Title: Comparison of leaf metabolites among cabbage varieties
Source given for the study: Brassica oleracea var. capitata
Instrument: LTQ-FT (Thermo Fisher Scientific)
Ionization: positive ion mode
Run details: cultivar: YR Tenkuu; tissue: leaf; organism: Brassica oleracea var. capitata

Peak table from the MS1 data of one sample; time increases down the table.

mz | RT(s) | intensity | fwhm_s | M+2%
308.007 | 3310 | 2.6e4 | 5 | -
378.046 | 3310 | 2.3e4 | 16 | -
579.271 | 3310 | 2.2e4 | 17 | -
834.911 | 3310 | 2.2e4 | 22 | -
819.418 | 3310 | 2.1e4 | 11 | -
307.989 | 3310 | 1.7e4 | 5 | -
1115.024 | 3310 | 1.2e4 | 12 | -
380.025 | 3310 | 1.2e4 | 6 | -
835.414 | 3310 | 9.7e3 | 15 | -
810.978 | 3310 | 9.5e3 | 11 | -
1101.558 | 3310 | 8.9e3 | 12 | -
540.578 | 3310 | 7.6e3 | 6 | -
625.290 | 3310 | 6.9e3 | 12 | -
312.998 | 3312 | 3.1e4 | 9 | -
1123.650 | 3312 | 2.8e4 | 14 | -
313.992 | 3312 | 1.4e4 | 9 | -
309.986 | 3312 | 1.3e4 | 8 | -
235.187 | 3312 | 8.1e3 | 15 | -
1360.712 | 3312 | 8.1e3 | 9 | -
535.272 | 3313 | 1.1e4 | 17 | -
1124.537 | 3313 | 5.4e3 | 62 | -
818.459 | 3313 | 4.6e3 | 8 | -
236.182 | 3316 | 1.4e4 | 7 | -
310.994 | 3316 | 9.7e3 | 20 | -
308.997 | 3316 | 9.2e3 | 18 | -
310.002 | 3319 | 4.2e4 | 9 | -
309.986 | 3319 | 1.1e4 | 10 | -
1217.521 | 3319 | 5.9e3 | 12 | -
306.980 | 3319 | 5.4e3 | 20 | -
540.596 | 3319 | 4.5e3 | 15 | -
312.998 | 3321 | 2.4e4 | 11 | -
311.988 | 3321 | 2.0e4 | 20 | -
570.326 | 3321 | 1.4e4 | 18 | -
812.401 | 3321 | 1.1e4 | 10 | -
1103.638 | 3321 | 9.8e3 | 14 | -
1218.617 | 3321 | 6.3e3 | 9 | -
611.311 | 3321 | 6.1e3 | 12 | -
1125.602 | 3321 | 6.1e3 | 8 | -
267.951 | 3322 | 3.4e4 | 17 | -
269.948 | 3324 | 9.0e3 | 14 | -
265.954 | 3325 | 2.9e4 | 12 | -
265.948 | 3325 | 5.2e3 | 8 | -
1114.476 | 3325 | 4.4e3 | 12 | -
612.268 | 3325 | 3.1e3 | 18 | -
1126.049 | 3327 | 5.3e3 | 11 | -
1119.652 | 3327 | 3.4e3 | 11 | -
307.989 | 3328 | 1.1e4 | 23 | -
267.946 | 3328 | 5.3e3 | 17 | -
267.951 | 3330 | 3.7e4 | 35 | -
611.310 | 3331 | 3.9e3 | 12 | -
223.546 | 3333 | 5.1e3 | 15 | -
1217.477 | 3333 | 3.5e3 | 14 | -
308.004 | 3334 | 4.2e4 | 8 | -
309.986 | 3334 | 8.6e3 | 23 | -
311.004 | 3334 | 6.4e3 | 15 | -
1125.617 | 3337 | 4.4e3 | 29 | -
1119.695 | 3337 | 2.5e3 | 15 | -
267.951 | 3339 | 2.7e4 | 11 | -
1220.567 | 3339 | 6.0e3 | 8 | -
223.550 | 3339 | 5.2e3 | 45 | -
236.179 | 3339 | 4.4e3 | 28 | -
265.954 | 3341 | 3.1e4 | 17 | -
609.314 | 3341 | 7.9e3 | 11 | -
609.325 | 3341 | 3.8e3 | 15 | -
641.287 | 3341 | 2.6e3 | 22 | -
541.282 | 3342 | 8.6e3 | 29 | -
625.249 | 3342 | 3.0e3 | 20 | -
280.006 | 3342 | 2.6e3 | 8 | -
829.391 | 3344 | 5.5e3 | 15 | -
380.032 | 3347 | 1.7e4 | 9 | -
844.459 | 3348 | 4.4e3 | 16 | -
309.003 | 3350 | 3.5e4 | 8 | -
626.345 | 3350 | 6.5e3 | 9 | -
380.032 | 3351 | 1.8e4 | 11 | -
610.274 | 3351 | 1.6e4 | 11 | -
311.005 | 3351 | 6.1e3 | 16 | -
570.326 | 3351 | 5.0e3 | 11 | -
1125.728 | 3351 | 4.2e3 | 11 | -
1218.474 | 3351 | 3.0e3 | 11 | -
1125.763 | 3351 | 2.4e3 | 16 | -
810.288 | 3351 | 2.3e3 | 16 | -
812.403 | 3353 | 4.4e3 | 25 | -
1361.325 | 3354 | 3.5e3 | 18 | -
1103.633 | 3356 | 4.1e3 | 14 | -
307.982 | 3356 | 2.2e3 | 11 | -
265.952 | 3358 | 7.4e3 | 14 | -
378.029 | 3358 | 5.5e3 | 12 | -
1217.605 | 3361 | 3.8e3 | 9 | -
810.340 | 3365 | 2.7e4 | 20 | -
579.271 | 3365 | 1.0e4 | 54 | -
378.041 | 3365 | 7.5e3 | 6 | -
1217.517 | 3365 | 5.5e3 | 12 | -
1118.691 | 3365 | 4.7e3 | 29 | -
1217.473 | 3365 | 4.5e3 | 34 | -
223.551 | 3365 | 4.2e3 | 11 | -
376.047 | 3365 | 4.0e3 | 26 | -
540.930 | 3365 | 3.6e3 | 9 | -
611.266 | 3367 | 4.3e3 | 33 | -
540.947 | 3368 | 3.9e4 | 16 | -
380.032 | 3368 | 3.0e4 | 20 | -
834.911 | 3368 | 1.5e4 | 20 | -
1102.637 | 3368 | 1.5e4 | 32 | -
609.229 | 3368 | 1.4e4 | 14 | -
269.948 | 3368 | 1.4e4 | 33 | -
541.282 | 3368 | 1.3e4 | 9 | -
309.986 | 3368 | 1.2e4 | 23 | -
609.314 | 3368 | 1.2e4 | 26 | -
570.326 | 3368 | 1.1e4 | 14 | -
811.458 | 3368 | 1.1e4 | 9 | -
308.977 | 3368 | 8.5e3 | 17 | -
1080.221 | 3368 | 7.9e3 | 23 | -
376.043 | 3368 | 6.8e3 | 62 | -
810.978 | 3368 | 6.1e3 | 16 | -
642.275 | 3368 | 5.4e3 | 20 | -
1102.561 | 3368 | 5.3e3 | 22 | -
1361.214 | 3368 | 5.0e3 | 17 | -
1126.547 | 3368 | 4.5e3 | 12 | -
236.179 | 3368 | 4.1e3 | 36 | -
611.310 | 3368 | 3.2e3 | 19 | -
609.343 | 3368 | 2.4e3 | 12 | -
311.004 | 3371 | 6.3e3 | 15 | -
818.397 | 3373 | 6.0e3 | 12 | -
1125.657 | 3375 | 4.3e3 | 12 | -
610.571 | 3375 | 2.8e3 | 8 | -
1126.604 | 3376 | 2.6e3 | 15 | -
308.008 | 3378 | 1.1e4 | 12 | -
378.040 | 3384 | 4.8e3 | 17 | -
309.986 | 3384 | 4.5e3 | 11 | -
1123.051 | 3388 | 5.8e3 | 11 | -
1233.550 | 3390 | 4.4e3 | 26 | -
311.005 | 3390 | 3.6e3 | 9 | -
1119.659 | 3390 | 2.5e3 | 14 | -
309.986 | 3392 | 9.5e3 | 19 | -
829.390 | 3392 | 5.9e3 | 23 | -
818.367 | 3392 | 5.4e3 | 14 | -
1218.477 | 3392 | 3.7e3 | 23 | -
551.329 | 3392 | 3.6e3 | 11 | -
821.890 | 3392 | 3.5e3 | 26 | -
310.007 | 3392 | 2.7e3 | 35 | -
641.288 | 3392 | 2.6e3 | 16 | -
307.981 | 3392 | 2.0e3 | 14 | -
267.951 | 3393 | 3.5e4 | 31 | -
269.948 | 3393 | 9.3e3 | 17 | -
1123.793 | 3393 | 4.7e3 | 16 | -
1220.568 | 3393 | 4.5e3 | 12 | -
810.825 | 3393 | 3.5e3 | 21 | -
306.980 | 3395 | 3.5e3 | 19 | -
819.398 | 3395 | 2.3e3 | 8 | -
1126.549 | 3398 | 3.1e3 | 31 | -
1279.556 | 3399 | 3.7e3 | 17 | -
811.481 | 3399 | 2.1e3 | 14 | -
311.001 | 3401 | 4.0e4 | 6 | -
609.229 | 3401 | 7.3e3 | 35 | -
308.004 | 3403 | 3.5e4 | 16 | -
266.957 | 3403 | 3.2e3 | 9 | -
236.184 | 3404 | 3.6e4 | 30 | -
1101.812 | 3404 | 2.5e3 | 16 | -
1124.803 | 3407 | 2.6e3 | 21 | -
611.310 | 3411 | 2.3e3 | 21 | -
312.991 | 3411 | 1.8e3 | 10 | -
